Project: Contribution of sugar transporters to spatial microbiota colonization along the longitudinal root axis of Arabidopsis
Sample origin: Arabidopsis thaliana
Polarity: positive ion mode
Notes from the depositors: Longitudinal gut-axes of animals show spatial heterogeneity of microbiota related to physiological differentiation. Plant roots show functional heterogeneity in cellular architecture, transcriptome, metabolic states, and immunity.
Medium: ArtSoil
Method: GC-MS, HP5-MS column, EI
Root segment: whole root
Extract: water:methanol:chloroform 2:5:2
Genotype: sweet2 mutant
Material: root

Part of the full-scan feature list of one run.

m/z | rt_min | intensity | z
239.0 | 15.11 | 2.8e3 | 1
201.0 | 15.11 | 2.7e3 | -
81.0 | 15.11 | 2.7e3 | -
227.0 | 15.11 | 2.5e3 | -
486.2 | 15.11 | 2.3e3 | -
173.0 | 15.11 | 2.3e3 | -
246.1 | 15.11 | 2.2e3 | -
132.0 | 15.11 | 3.0e3 | -
471.2 | 15.11 | 2.4e3 | 1
399.0 | 15.13 | 3.4e3 | 1
341.0 | 15.13 | 1.9e4 | 1
207.0 | 15.13 | 1.7e4 | 1
415.1 | 15.13 | 1.2e4 | 1
295.1 | 15.13 | 6.1e3 | -
267.0 | 15.13 | 5.8e3 | 1
459.0 | 15.13 | 3.0e3 | 1
505.2 | 15.13 | 8.4e3 | 1
327.0 | 15.13 | 5.9e3 | 1
461.0 | 15.13 | 5.1e3 | 1
401.0 | 15.13 | 4.7e3 | 1
325.0 | 15.13 | 4.1e3 | 1
475.0 | 15.13 | 3.3e3 | -
361.1 | 15.17 | 2.3e3 | -
227.1 | 15.29 | 3.9e3 | -
333.1 | 15.32 | 5.5e3 | 1
292.1 | 15.32 | 5.3e3 | -
133.0 | 15.33 | 6.9e3 | -
319.1 | 15.33 | 5.0e3 | 1
218.1 | 15.33 | 1.1e4 | -
129.0 | 15.33 | 9.5e3 | -
305.1 | 15.33 | 5.7e3 | -
231.1 | 15.33 | 4.3e3 | -
169.0 | 15.33 | 2.7e3 | -
189.0 | 15.34 | 9.1e3 | -
103.0 | 15.34 | 8.4e3 | 1
117.0 | 15.34 | 5.9e3 | -
219.1 | 15.34 | 5.6e3 | 1
203.1 | 15.34 | 4.0e3 | -
221.0 | 15.34 | 3.9e3 | 1
243.0 | 15.34 | 3.6e3 | -
361.1 | 15.34 | 3.3e3 | 1
345.1 | 15.34 | 3.0e3 | 1
190.0 | 15.34 | 2.7e3 | -
143.0 | 15.34 | 3.0e3 | -
435.2 | 15.34 | 2.6e3 | 1
157.1 | 15.39 | 3.0e3 | -
291.1 | 15.39 | 4.9e3 | -
247.1 | 15.39 | 2.8e3 | 1
159.0 | 15.39 | 2.3e3 | -
201.0 | 15.39 | 2.9e3 | -
175.1 | 15.44 | 2.5e3 | -
237.1 | 15.44 | 6.3e3 | 1
333.1 | 15.44 | 3.4e3 | 1
348.2 | 15.44 | 2.7e3 | 1
161.0 | 15.44 | 2.7e3 | 1
243.0 | 15.46 | 2.7e3 | -
210.9 | 15.47 | 2.9e3 | 1
447.1 | 15.48 | 2.6e3 | 1
332.1 | 15.49 | 3.4e3 | -
327.1 | 15.50 | 2.6e3 | 1
311.2 | 15.50 | 2.2e3 | -
174.0 | 15.50 | 2.7e3 | -
204.1 | 15.51 | 1.5e4 | -
230.1 | 15.51 | 3.3e3 | -
161.0 | 15.52 | 4.2e3 | -
101.0 | 15.52 | 3.6e3 | -
116.0 | 15.53 | 9.8e3 | -
117.0 | 15.53 | 1.7e4 | 1
361.2 | 15.53 | 1.3e4 | 1
156.0 | 15.53 | 2.9e3 | -
128.0 | 15.53 | 2.7e3 | -
247.1 | 15.54 | 2.7e3 | -
286.2 | 15.54 | 1.5e4 | 1
160.1 | 15.54 | 2.9e3 | -
129.0 | 15.55 | 1.3e4 | -
149.0 | 15.55 | 1.1e4 | -
133.0 | 15.55 | 1.1e4 | -
157.0 | 15.55 | 1.0e4 | 1
143.0 | 15.55 | 7.5e3 | -
345.1 | 15.55 | 5.4e3 | 1
220.0 | 15.55 | 3.7e3 | -
423.2 | 15.55 | 3.3e3 | 1
231.1 | 15.55 | 2.8e3 | -
175.0 | 15.55 | 2.2e3 | -
407.1 | 15.55 | 2.2e3 | -
189.0 | 15.55 | 1.8e4 | -
148.1 | 15.55 | 1.7e4 | -
277.1 | 15.55 | 1.7e4 | 1
307.1 | 15.55 | 1.6e4 | 1
359.2 | 15.55 | 1.5e4 | 1
433.2 | 15.55 | 1.3e4 | 1
191.1 | 15.55 | 1.1e4 | 1
435.2 | 15.55 | 9.9e3 | 1
229.1 | 15.55 | 9.5e3 | -
331.1 | 15.55 | 9.3e3 | 1
291.1 | 15.55 | 5.6e3 | -
245.1 | 15.55 | 5.3e3 | 1
190.0 | 15.55 | 4.4e3 | -
102.0 | 15.55 | 3.4e3 | -
406.2 | 15.55 | 2.9e3 | -
405.1 | 15.56 | 2.6e3 | -
379.1 | 15.56 | 2.5e3 | -
297.1 | 15.58 | 3.4e3 | 1
221.1 | 15.58 | 1.6e4 | 1
295.1 | 15.58 | 8.3e3 | 1
281.0 | 15.58 | 6.4e3 | 1
369.1 | 15.59 | 4.0e3 | 1
355.0 | 15.59 | 2.3e3 | -
140.0 | 15.60 | 1.3e4 | -
246.0 | 15.61 | 3.7e3 | -
125.1 | 15.63 | 6.2e3 | -
68.0 | 15.63 | 5.4e3 | -
123.1 | 15.63 | 5.0e3 | -
311.2 | 15.63 | 4.5e3 | -
139.1 | 15.63 | 4.3e3 | -
110.1 | 15.63 | 3.5e3 | -
141.1 | 15.63 | 2.9e3 | -
142.0 | 15.63 | 2.5e3 | -
175.0 | 15.63 | 2.4e3 | -
80.0 | 15.63 | 2.3e3 | -
229.1 | 15.64 | 2.2e4 | 1
171.1 | 15.64 | 2.1e4 | -
67.0 | 15.64 | 2.0e4 | -
111.1 | 15.64 | 1.8e4 | -
257.2 | 15.64 | 1.8e4 | 1
72.1 | 15.64 | 1.7e4 | -
271.2 | 15.64 | 1.7e4 | 1
61.0 | 15.64 | 1.6e4 | 1
84.1 | 15.64 | 1.5e4 | -
105.0 | 15.64 | 1.5e4 | 1
299.2 | 15.64 | 1.5e4 | 1
71.1 | 15.64 | 1.5e4 | -
89.0 | 15.64 | 1.4e4 | -
99.1 | 15.64 | 1.3e4 | -
109.1 | 15.64 | 1.3e4 | -
227.1 | 15.64 | 1.2e4 | 1
85.1 | 15.64 | 1.2e4 | -
188.1 | 15.64 | 1.1e4 | -
215.1 | 15.64 | 1.1e4 | -
173.1 | 15.64 | 1.0e4 | -
112.1 | 15.64 | 1.0e4 | -
213.1 | 15.64 | 9.8e3 | 1
70.1 | 15.64 | 9.7e3 | -
93.1 | 15.64 | 9.0e3 | -
135.1 | 15.64 | 8.9e3 | 1
157.0 | 15.64 | 8.6e3 | -
199.1 | 15.64 | 8.3e3 | -
283.2 | 15.64 | 8.3e3 | 1
101.0 | 15.64 | 7.7e3 | -
115.0 | 15.64 | 7.2e3 | -
121.1 | 15.64 | 7.1e3 | 1
327.3 | 15.64 | 6.9e3 | -
96.1 | 15.64 | 6.9e3 | -
174.1 | 15.64 | 6.8e3 | -
195.1 | 15.64 | 6.6e3 | -
255.1 | 15.64 | 6.4e3 | 1
107.1 | 15.64 | 6.2e3 | -
216.1 | 15.64 | 6.1e3 | -
154.1 | 15.64 | 5.8e3 | -
82.1 | 15.64 | 5.7e3 | -
189.0 | 15.64 | 5.7e3 | -
91.0 | 15.64 | 5.3e3 | -
126.1 | 15.64 | 4.9e3 | -
86.0 | 15.64 | 4.9e3 | -
172.1 | 15.64 | 4.9e3 | -
155.1 | 15.64 | 4.1e3 | -
153.1 | 15.64 | 3.8e3 | -
113.1 | 15.64 | 3.4e3 | -
209.1 | 15.64 | 3.1e3 | -
168.1 | 15.64 | 3.1e3 | -
167.1 | 15.64 | 2.8e3 | -
88.0 | 15.64 | 2.7e3 | -
90.0 | 15.64 | 2.6e3 | -
196.1 | 15.64 | 2.3e3 | -
241.1 | 15.64 | 9.3e3 | 1
191.1 | 15.64 | 6.3e3 | 1
87.0 | 15.64 | 4.3e3 | -
182.1 | 15.64 | 4.3e3 | -
163.1 | 15.64 | 2.8e3 | -
181.1 | 15.64 | 2.6e3 | -
162.0 | 15.64 | 2.3e3 | -
200.1 | 15.64 | 2.2e3 | -
158.0 | 15.64 | 2.2e3 | -
204.1 | 15.64 | 1.1e4 | -
218.1 | 15.64 | 9.2e3 | -
169.0 | 15.64 | 7.1e3 | -
219.1 | 15.64 | 4.3e3 | -
331.1 | 15.65 | 4.3e3 | -
282.1 | 15.70 | 3.9e3 | 1
292.1 | 15.70 | 1.1e4 | 1
205.1 | 15.70 | 8.4e3 | -
307.1 | 15.70 | 3.9e3 | -
333.1 | 15.71 | 1.2e4 | 1
305.1 | 15.71 | 9.7e3 | -
319.1 | 15.71 | 9.5e3 | 1
306.1 | 15.71 | 3.5e3 | -
277.1 | 15.71 | 2.6e3 | -
359.1 | 15.71 | 2.5e3 | -
201.1 | 15.72 | 3.4e3 | -
206.0 | 15.73 | 4.8e3 | -
